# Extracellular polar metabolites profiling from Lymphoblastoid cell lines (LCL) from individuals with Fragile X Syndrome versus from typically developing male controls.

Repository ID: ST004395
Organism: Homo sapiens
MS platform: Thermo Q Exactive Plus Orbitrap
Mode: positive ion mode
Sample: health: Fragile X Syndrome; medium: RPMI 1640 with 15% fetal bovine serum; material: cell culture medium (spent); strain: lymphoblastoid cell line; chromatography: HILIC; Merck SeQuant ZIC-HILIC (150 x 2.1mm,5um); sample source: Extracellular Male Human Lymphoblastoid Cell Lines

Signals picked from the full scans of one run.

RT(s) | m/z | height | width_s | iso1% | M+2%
688 | 407.114 | 9.4e4 | 23 | - | -
688 | 116.057 | 5.9e4 | 12 | - | -
688 | 116.062 | 5.8e4 | 17 | - | -
688 | 178.064 | 4.8e4 | 28 | - | -
688 | 133.108 | 3.9e4 | 15 | - | -
688 | 948.326 | 3.1e4 | 28 | - | -
688 | 111.094 | 2.6e4 | 16 | - | -
690 | 265.186 | 1.8e5 | 19 | - | -
690 | 186.053 | 1.4e5 | 22 | - | -
690 | 221.149 | 9.8e4 | 13 | - | -
690 | 256.081 | 5.6e4 | 29 | - | -
690 | 169.017 | 5.1e4 | 26 | - | -
690 | 344.085 | 4.9e4 | 16 | - | -
690 | 162.076 | 4.4e4 | 36 | - | -
690 | 659.238 | 4.3e4 | 41 | - | -
690 | 367.142 | 3.9e4 | 28 | - | -
690 | 451.091 | 3.8e4 | 23 | - | -
690 | 116.080 | 3.6e4 | 16 | - | -
690 | 151.039 | 3.1e4 | 31 | - | -
690 | 209.153 | 2.2e4 | 15 | - | -
691 | 292.102 | 3.5e5 | 35 | 13 | -
691 | 343.088 | 1.7e5 | 19 | - | -
691 | 196.093 | 1.5e5 | 26 | - | -
691 | 204.087 | 1.2e5 | 92 | - | -
691 | 157.097 | 9.1e4 | 25 | - | -
691 | 441.065 | 6.8e4 | 20 | - | -
691 | 419.245 | 5.5e4 | 13 | - | -
691 | 485.204 | 4.3e4 | 15 | - | -
691 | 83.050 | 4.1e4 | 131 | - | -
691 | 240.142 | 3.4e4 | 86 | - | -
691 | 147.065 | 3.3e4 | 91 | - | -
691 | 172.112 | 2.1e4 | 16 | - | -
691 | 106.053 | 2.0e4 | 26 | - | -
693 | 191.139 | 3.9e5 | 16 | 12 | -
693 | 321.106 | 3.4e5 | 16 | - | -
693 | 287.156 | 2.0e5 | 16 | 19 | -
693 | 331.132 | 1.9e5 | 20 | - | -
693 | 98.060 | 1.7e5 | 22 | - | -
693 | 230.043 | 1.3e5 | 20 | - | -
693 | 323.101 | 1.3e5 | 19 | - | -
693 | 121.028 | 1.1e5 | 51 | - | -
693 | 163.107 | 1.0e5 | 22 | - | -
693 | 385.132 | 8.8e4 | 20 | - | -
693 | 142.086 | 8.5e4 | 20 | - | -
693 | 345.083 | 6.6e4 | 17 | - | -
693 | 188.049 | 5.7e4 | 23 | - | -
693 | 232.038 | 5.6e4 | 20 | - | -
693 | 193.035 | 4.5e4 | 19 | - | -
693 | 311.135 | 3.0e4 | 10 | - | -
693 | 443.060 | 2.4e4 | 12 | - | -
693 | 107.049 | 2.1e4 | 9 | - | -
694 | 134.094 | 2.5e5 | 16 | - | -
694 | 344.184 | 9.3e4 | 19 | - | -
694 | 287.168 | 5.9e4 | 13 | - | -
694 | 463.209 | 5.5e4 | 15 | - | -
694 | 441.227 | 5.5e4 | 13 | - | -
694 | 168.065 | 5.0e4 | 44 | - | -
694 | 388.120 | 4.8e4 | 45 | - | -
694 | 231.041 | 4.1e4 | 23 | - | -
694 | 497.159 | 4.1e4 | 15 | - | -
694 | 159.076 | 3.9e4 | 19 | - | -
694 | 140.070 | 3.4e4 | 121 | - | -
694 | 309.150 | 2.3e4 | 12 | - | -
696 | 116.067 | 2.9e5 | 16 | - | -
696 | 116.067 | 2.1e5 | 10 | - | -
696 | 366.139 | 2.1e5 | 47 | - | -
696 | 275.037 | 1.9e5 | 29 | - | -
696 | 658.237 | 1.5e5 | 41 | - | -
696 | 297.019 | 1.4e5 | 34 | - | -
696 | 309.138 | 1.1e5 | 20 | - | -
696 | 116.059 | 7.9e4 | 6 | - | -
696 | 322.103 | 7.6e4 | 20 | - | -
696 | 115.083 | 6.9e4 | 13 | - | -
696 | 133.085 | 5.6e4 | 41 | - | -
696 | 373.014 | 5.0e4 | 29 | - | -
696 | 354.205 | 4.9e4 | 25 | - | -
696 | 133.114 | 4.4e4 | 15 | - | -
696 | 463.047 | 4.4e4 | 16 | - | -
696 | 133.061 | 4.4e4 | 88 | - | -
696 | 116.030 | 3.7e4 | 19 | - | -
696 | 188.129 | 3.5e4 | 44 | - | -
696 | 107.061 | 3.2e4 | 37 | - | -
696 | 205.086 | 2.9e4 | 26 | - | -
696 | 131.082 | 2.8e4 | 23 | - | -
696 | 215.157 | 2.5e4 | 7 | - | -
697 | 171.053 | 7.2e4 | 20 | - | -
697 | 429.096 | 5.6e4 | 19 | - | -
697 | 454.154 | 4.0e4 | 31 | - | -
697 | 394.996 | 3.8e4 | 34 | - | -
697 | 229.009 | 3.3e4 | 42 | - | -
697 | 167.034 | 2.8e4 | 9 | - | -
697 | 105.034 | 2.4e4 | 23 | - | -
697 | 251.200 | 1.9e4 | 10 | - | -
698 | 113.071 | 1.6e5 | 12 | - | -
698 | 416.978 | 3.8e4 | 31 | - | -
698 | 309.973 | 3.4e4 | 25 | - | -
700 | 186.076 | 5.9e4 | 99 | - | -
701 | 253.043 | 4.8e4 | 42 | - | -
701 | 286.993 | 3.6e4 | 29 | - | -
701 | 495.181 | 2.8e4 | 10 | - | -
703 | 217.053 | 8.2e4 | 23 | - | -
703 | 394.984 | 3.9e4 | 38 | - | -
703 | 319.001 | 3.5e4 | 18 | - | -
703 | 164.920 | 2.6e4 | 18 | - | -
703 | 87.100 | 2.0e4 | 12 | - | -
704 | 195.059 | 7.1e4 | 39 | - | -
704 | 235.051 | 4.5e4 | 23 | - | -
704 | 308.975 | 4.3e4 | 22 | - | -
704 | 89.073 | 2.9e4 | 7 | - | -
704 | 502.315 | 2.8e4 | 28 | - | -
706 | 160.097 | 2.5e4 | 16 | - | -
707 | 107.071 | 3.6e4 | 90 | - | -
707 | 108.056 | 2.4e4 | 22 | - | -
707 | 129.139 | 1.9e4 | 12 | - | -
709 | 90.092 | 3.8e5 | 28 | - | -
709 | 185.128 | 2.8e4 | 18 | - | -
709 | 235.080 | 2.7e4 | 15 | - | -
709 | 195.138 | 2.1e4 | 7 | - | -
710 | 244.097 | 9.4e4 | 107 | - | -
710 | 159.157 | 4.3e4 | 156 | - | -
712 | 189.134 | 4.1e5 | 22 | - | -
712 | 300.891 | 3.5e4 | 26 | - | -
712 | 136.062 | 2.8e4 | 23 | - | -
712 | 94.045 | 2.2e4 | 12 | - | -
713 | 357.249 | 4.5e4 | 22 | - | -
713 | 157.994 | 4.2e4 | 95 | - | -
713 | 519.370 | 3.5e4 | 47 | - | -
713 | 157.080 | 3.3e4 | 25 | - | -
713 | 164.128 | 3.3e4 | 28 | - | -
713 | 258.939 | 3.1e4 | 38 | - | -
713 | 167.107 | 2.8e4 | 37 | - | -
713 | 232.169 | 2.7e4 | 9 | - | -
713 | 404.174 | 2.5e4 | 22 | - | -
713 | 382.865 | 2.3e4 | 9 | - | -
713 | 144.048 | 2.2e4 | 10 | - | -
713 | 188.092 | 2.0e4 | 7 | - | -
715 | 144.102 | 1.6e5 | 23 | - | -
715 | 183.110 | 5.6e4 | 16 | - | -
715 | 88.073 | 4.4e4 | 93 | - | -
715 | 143.118 | 4.3e4 | 31 | - | -
715 | 196.126 | 3.1e4 | 61 | - | -
715 | 210.196 | 2.7e4 | 51 | - | -
715 | 373.244 | 2.7e4 | 10 | - | -
715 | 180.138 | 2.6e4 | 57 | - | -
715 | 113.103 | 2.5e4 | 35 | - | -
716 | 205.092 | 5.0e4 | 13 | - | -
716 | 205.118 | 5.0e4 | 16 | - | -
716 | 131.090 | 3.9e4 | 15 | - | -
716 | 190.138 | 3.1e4 | 16 | - | -
716 | 155.047 | 2.9e4 | 35 | - | -
717 | 90.092 | 4.3e5 | 10 | - | -
717 | 214.981 | 3.2e4 | 16 | - | -
717 | 172.112 | 2.5e4 | 12 | - | -
717 | 188.107 | 2.5e4 | 10 | - | -
717 | 111.020 | 2.4e4 | 22 | - | -
719 | 303.920 | 2.8e4 | 22 | - | -
719 | 108.056 | 2.6e4 | 38 | - | -
720 | 314.084 | 2.1e5 | 39 | - | -
720 | 132.077 | 5.0e4 | 45 | - | -
720 | 296.074 | 4.6e4 | 67 | - | -
720 | 188.139 | 4.2e4 | 20 | - | -
720 | 192.138 | 3.9e4 | 72 | - | -
720 | 230.102 | 3.0e4 | 60 | - | -
720 | 182.081 | 2.8e4 | 18 | - | -
720 | 200.013 | 2.5e4 | 25 | - | -
720 | 206.067 | 2.4e4 | 25 | - | -
722 | 99.100 | 3.1e4 | 42 | - | -
722 | 181.014 | 3.1e4 | 29 | - | -
722 | 138.103 | 2.1e4 | 9 | - | -
722 | 200.164 | 2.0e4 | 16 | - | -
723 | 122.006 | 5.9e4 | 58 | - | -
723 | 284.888 | 4.1e4 | 37 | - | -
723 | 184.889 | 3.4e4 | 29 | - | -
723 | 130.155 | 2.9e4 | 22 | - | -
723 | 165.102 | 2.1e4 | 19 | - | -
725 | 184.169 | 2.6e4 | 13 | - | -
726 | 100.112 | 3.9e5 | 48 | - | -
726 | 201.972 | 6.1e4 | 40 | - | -
726 | 686.200 | 2.6e4 | 23 | - | -
728 | 203.006 | 1.2e5 | 44 | - | -
728 | 236.957 | 6.8e4 | 41 | - | -
728 | 222.920 | 4.3e4 | 35 | - | -
728 | 180.904 | 3.2e4 | 42 | - | -
728 | 244.902 | 2.7e4 | 7 | - | -
728 | 137.082 | 2.5e4 | 9 | - | -
729 | 237.954 | 5.3e4 | 64 | - | -
729 | 130.164 | 3.2e4 | 13 | - | -
729 | 127.050 | 2.8e4 | 9 | - | -
729 | 126.078 | 2.8e4 | 26 | - | -
729 | 174.112 | 2.7e4 | 35 | - | -
731 | 160.152 | 2.7e4 | 28 | - | -
731 | 123.092 | 2.1e4 | 13 | - | -
732 | 186.912 | 8.4e4 | 35 | - | -
732 | 220.925 | 7.9e4 | 80 | - | -
732 | 223.954 | 6.1e4 | 40 | - | -
732 | 120.972 | 4.3e4 | 35 | - | -
732 | 226.904 | 4.1e4 | 29 | - | -
732 | 88.079 | 4.0e4 | 37 | - | -
732 | 110.097 | 3.4e4 | 12 | - | -
732 | 285.200 | 3.3e4 | 50 | - | -
